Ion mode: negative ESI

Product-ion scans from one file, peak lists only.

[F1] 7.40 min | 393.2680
106.9809;25|393.2684;100

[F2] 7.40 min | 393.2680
94.9808;11|393.2681;100

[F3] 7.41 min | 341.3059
341.3059;100

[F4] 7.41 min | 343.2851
72.9929;39|343.2852;100

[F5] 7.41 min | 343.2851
72.9929;39|343.2856;100

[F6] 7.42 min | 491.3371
491.3374;100

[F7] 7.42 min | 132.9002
115.9208;50|132.9003;100

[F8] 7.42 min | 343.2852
72.9930;42|343.2854;100

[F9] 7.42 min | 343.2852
72.9929;42|343.2854;100

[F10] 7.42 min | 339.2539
295.2642;69|339.2542;100

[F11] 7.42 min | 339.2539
295.2644;64|339.2544;100

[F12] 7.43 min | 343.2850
72.9930;16|343.2855;100

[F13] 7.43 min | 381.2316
381.2314;100

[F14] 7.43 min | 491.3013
487.3063;100|488.3098;32|491.3013;63

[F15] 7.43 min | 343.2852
72.9930;17|343.2856;100

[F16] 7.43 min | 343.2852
72.9929;17|343.2855;100

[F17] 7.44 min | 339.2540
295.2643;70|339.2543;100

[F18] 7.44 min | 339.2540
295.2644;71|339.2542;100

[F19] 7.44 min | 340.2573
339.2539;100|340.2572;22

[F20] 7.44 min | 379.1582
99.9258;26|115.9208;15|116.9286;32|379.1587;100

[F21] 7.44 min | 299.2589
59.0135;45|299.2590;100

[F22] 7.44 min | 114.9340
97.9313;16|99.9258;5|114.9341;100

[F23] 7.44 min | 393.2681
393.2681;100

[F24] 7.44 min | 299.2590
59.0136;95|299.2591;100

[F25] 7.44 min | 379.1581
79.9572;3|96.9601;3|99.9258;75|115.9208;40|116.9286;100|179.0385;4|379.1587;80

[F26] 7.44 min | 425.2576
425.2575;100

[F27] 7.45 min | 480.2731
99.9258;13|115.9207;73|116.9285;66|134.8946;57|136.8916;18|144.9234;16|297.2435;26|299.2591;66|300.2624;12|339.2540;100|
340.2574;22|343.2852;27|379.1583;15|384.3120;17|393.2682;14|419.1085;23|421.1054;29|423.1024;13|455.0850;13|457.0822;20|
459.0791;12|475.3065;13

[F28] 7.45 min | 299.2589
59.0135;91|299.2594;100

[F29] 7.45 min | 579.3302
579.3303;100

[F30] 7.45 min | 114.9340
113.9261;76|114.9340;100

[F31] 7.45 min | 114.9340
97.9313;25|99.9258;7|114.9340;100

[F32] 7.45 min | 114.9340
97.9313;24|99.9258;7|114.9341;100

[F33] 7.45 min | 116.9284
99.9258;35|100.9258;2|116.9286;100

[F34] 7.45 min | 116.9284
99.9258;37|100.9259;2|116.9286;100

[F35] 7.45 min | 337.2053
96.9601;7|337.2054;100

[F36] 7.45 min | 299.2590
59.0135;46|299.2595;100

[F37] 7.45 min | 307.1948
307.1949;100

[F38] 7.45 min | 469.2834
469.2833;100

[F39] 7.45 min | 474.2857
205.1598;11|206.1634;11|458.2546;13|474.2861;100

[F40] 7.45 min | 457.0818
457.2983;100

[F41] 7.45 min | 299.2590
59.0135;50|299.2593;100

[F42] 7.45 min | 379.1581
99.9258;24|115.9207;14|116.9286;30|379.1587;100

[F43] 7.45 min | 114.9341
97.9314;16|99.9259;5|114.9342;100

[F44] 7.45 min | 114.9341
97.9313;16|114.9341;100

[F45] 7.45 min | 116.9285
99.9258;16|100.9260;1|116.9286;100

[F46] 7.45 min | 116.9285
99.9258;17|100.9260;1|116.9286;100

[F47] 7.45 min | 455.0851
343.2872;26|383.1316;64|419.1087;100

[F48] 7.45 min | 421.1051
96.9602;100

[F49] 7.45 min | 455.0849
109.0659;100

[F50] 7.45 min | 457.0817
439.2872;100

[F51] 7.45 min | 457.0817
385.1287;31|421.1058;100|439.2849;75

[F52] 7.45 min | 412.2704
412.2703;100

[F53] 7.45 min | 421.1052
96.9602;100

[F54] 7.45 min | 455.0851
455.2786;100

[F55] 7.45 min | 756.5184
756.5182;100

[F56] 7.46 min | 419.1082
383.1323;100

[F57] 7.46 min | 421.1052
279.2325;70|385.1297;100

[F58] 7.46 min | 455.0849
109.0660;30|343.2858;44|383.1316;57|419.1096;100

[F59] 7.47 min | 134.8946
99.9258;2|134.8947;100

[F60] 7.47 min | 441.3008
441.3008;100

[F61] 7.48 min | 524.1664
524.1664;100

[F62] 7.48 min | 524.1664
60.9929;3|126.9051;100|480.1407;19|524.1667;57

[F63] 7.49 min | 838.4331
99.9258;20|100.9336;13|115.9207;98|116.9285;95|134.8946;44|136.8916;13|144.9234;19|299.2591;21|384.3119;12|421.1053;12|
473.2824;66|474.2858;21|579.3305;100|580.3339;31|671.4661;30|672.4695;12|694.4300;27|725.3886;21|738.5084;94|739.5117;44|
833.5188;18|838.4332;18
